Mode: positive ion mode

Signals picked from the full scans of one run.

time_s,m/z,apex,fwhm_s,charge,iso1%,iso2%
307,243.286,3.1e4,2,-,-,-
308,130.967,2.6e4,79,-,-,-
309,239.966,8.9e3,29,1,20,23
309,214.252,1.5e4,2,-,-,-
310,272.936,8.5e3,10,-,-,-
310,348.991,8.1e3,3,-,-,-
310,350.986,6.6e3,4,-,-,-
311,419.240,4.6e3,2,1,21,-
312,256.299,8.0e3,2,1,21,-
312,289.104,4.5e3,3,-,-,-
312,272.933,8.4e3,7,-,-,-
312,239.969,8.1e3,3,-,-,-
313,82.015,6.3e3,124,-,-,-
313,228.270,5.6e3,4,-,-,-
313,230.249,2.5e4,3,1,17,-
313,236.111,4.7e3,2,-,-,-
315,97.992,4.5e4,108,-,-,-
315,208.943,6.1e3,106,-,-,-
316,238.216,6.6e3,3,-,-,-
317,839.661,7.0e3,3,-,-,-
317,839.863,5.4e3,4,-,-,-
317,839.459,9.5e3,3,-,-,-
317,839.260,7.1e3,3,-,-,-
317,847.051,5.4e3,3,-,-,-
317,847.254,4.8e3,3,-,-,-
319,185.115,6.8e3,81,-,-,-
319,280.263,2.8e4,2,1,18,-
320,387.323,5.6e4,3,1,20,3
320,174.127,2.3e4,3,1,15,-
320,298.273,4.4e3,3,-,-,-
321,324.236,1.1e4,3,1,22,-
321,168.024,4.8e3,72,-,-,-
322,272.936,7.7e3,2,-,-,-
324,272.933,8.4e3,2,-,-,-
324,453.167,8.1e3,3,1,23,-
324,415.210,7.6e3,3,1,25,-
325,437.192,2.5e4,3,1,23,4
325,461.271,5.0e3,2,-,-,-
325,126.991,4.8e3,33,-,-,-
326,429.368,2.5e4,2,1,25,-
326,346.198,2.2e4,3,1,19,-
327,238.112,4.9e4,3,2,25,-
327,459.465,4.6e4,3,1,5,-
327,159.076,1.3e4,2,-,-,-
327,307.128,1.2e4,2,1,17,-
327,482.321,9.4e3,2,-,-,-
327,230.122,7.7e3,2,-,-,-
327,459.632,7.2e3,2,-,-,-
327,521.216,7.2e3,3,1,29,-
327,538.208,4.3e3,3,-,-,-
327,325.138,1.2e4,3,1,17,-
328,288.200,1.3e4,3,1,16,-
329,239.966,8.6e3,30,-,-,-
329,337.234,5.7e3,3,-,-,-
329,293.210,7.3e3,3,-,-,-
330,468.307,8.6e3,3,1,26,-
330,302.305,4.0e4,2,1,18,-
330,457.229,5.6e3,2,-,-,-
331,279.096,4.6e4,2,1,19,-
331,298.045,3.2e4,2,-,-,-
331,318.877,1.1e4,2,-,-,-
331,273.956,5.9e3,16,-,-,-
331,214.090,4.6e4,125,-,-,-
331,539.208,1.5e4,3,1,25,-
332,318.301,3.3e4,3,-,-,-
332,160.987,5.9e3,46,-,-,-
332,258.278,5.8e3,3,1,19,-
332,357.279,5.9e4,2,1,21,-
332,258.281,6.9e3,3,1,16,-
332,279.092,9.0e3,5,-,-,-
333,272.200,1.4e4,3,1,19,-
333,627.533,4.8e3,7,-,-,-
333,73.532,4.6e3,122,-,-,-
333,459.378,6.1e3,3,1,24,-
334,288.200,2.1e4,3,-,-,-
335,627.531,4.4e3,11,1,47,-
335,455.384,1.0e4,2,1,25,-
335,603.533,4.3e3,98,-,-,-
336,158.028,2.6e4,125,-,-,-
336,426.260,5.2e3,2,1,28,-
337,382.316,1.7e4,3,1,20,-
337,175.133,7.8e3,3,1,12,-
337,236.999,4.6e3,10,-,-,-
337,104.107,2.5e4,3,1,5,-
337,253.633,2.4e4,2,2,24,-
337,490.287,1.1e4,3,1,21,-
337,552.260,6.1e3,3,1,28,-
337,262.637,5.7e3,3,-,-,-
337,295.609,4.3e3,3,2,33,-
338,282.277,5.8e3,3,-,-,-
338,357.279,3.1e4,2,1,22,-
338,263.201,1.2e4,2,-,-,-
338,236.640,6.1e3,3,-,-,-
339,279.096,8.0e3,4,-,-,-
339,452.273,6.0e3,4,1,26,-
339,237.002,4.4e3,8,-,-,-
340,350.255,6.3e3,5,1,25,-
340,518.323,7.9e3,3,1,26,-
341,494.322,2.5e4,3,1,23,5
341,266.638,7.8e3,3,2,25,-
